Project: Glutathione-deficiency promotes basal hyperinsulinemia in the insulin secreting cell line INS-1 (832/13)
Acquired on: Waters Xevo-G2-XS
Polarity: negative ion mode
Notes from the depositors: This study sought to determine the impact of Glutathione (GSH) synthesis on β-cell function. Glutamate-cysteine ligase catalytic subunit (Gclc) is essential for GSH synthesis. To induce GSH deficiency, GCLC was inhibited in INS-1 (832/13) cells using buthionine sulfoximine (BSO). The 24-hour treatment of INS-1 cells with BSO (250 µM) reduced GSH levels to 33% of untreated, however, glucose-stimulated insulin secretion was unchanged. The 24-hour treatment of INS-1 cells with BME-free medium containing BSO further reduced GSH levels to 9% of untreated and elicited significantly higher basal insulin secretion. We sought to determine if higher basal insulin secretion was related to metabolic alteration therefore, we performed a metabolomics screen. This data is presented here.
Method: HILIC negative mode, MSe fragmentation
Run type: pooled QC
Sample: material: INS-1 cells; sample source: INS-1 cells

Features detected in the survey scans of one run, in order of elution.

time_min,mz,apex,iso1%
3.18,368.998,4.8e3,-
3.18,224.948,4.7e3,-
3.18,383.101,2.6e3,-
3.19,255.212,4.9e4,-
3.19,805.488,4.2e4,-
3.19,277.186,2.9e4,-
3.19,265.048,2.0e4,-
3.19,276.181,1.9e4,-
3.19,392.216,9.8e3,-
3.19,803.475,5.9e3,-
3.19,348.060,4.1e3,-
3.19,325.005,4.0e3,-
3.19,96.958,3.2e3,-
3.19,401.047,3.1e3,-
3.21,327.132,1.9e4,-
3.21,779.473,1.8e4,42
3.21,366.068,1.4e4,23
3.21,402.043,1.3e4,-
3.21,327.265,1.0e4,-
3.21,266.996,6.6e3,-
3.21,206.012,5.4e3,-
3.21,344.191,4.5e3,-
3.21,210.841,2.3e3,-
3.23,473.145,2.4e4,-
3.23,266.034,2.2e4,-
3.23,248.024,1.5e4,-
3.23,301.157,9.4e3,-
3.23,674.325,7.5e3,-
3.23,288.091,5.8e3,-
3.23,899.526,5.4e3,58
3.23,324.067,4.6e3,-
3.23,244.084,4.4e3,-
3.23,365.071,4.2e3,-
3.23,266.802,3.4e3,-
3.23,244.958,2.5e3,-
3.23,410.071,2.4e3,-
3.25,901.548,1.7e4,53
3.26,387.165,2.9e4,-
3.26,175.017,6.7e3,-
3.26,282.956,6.6e3,-
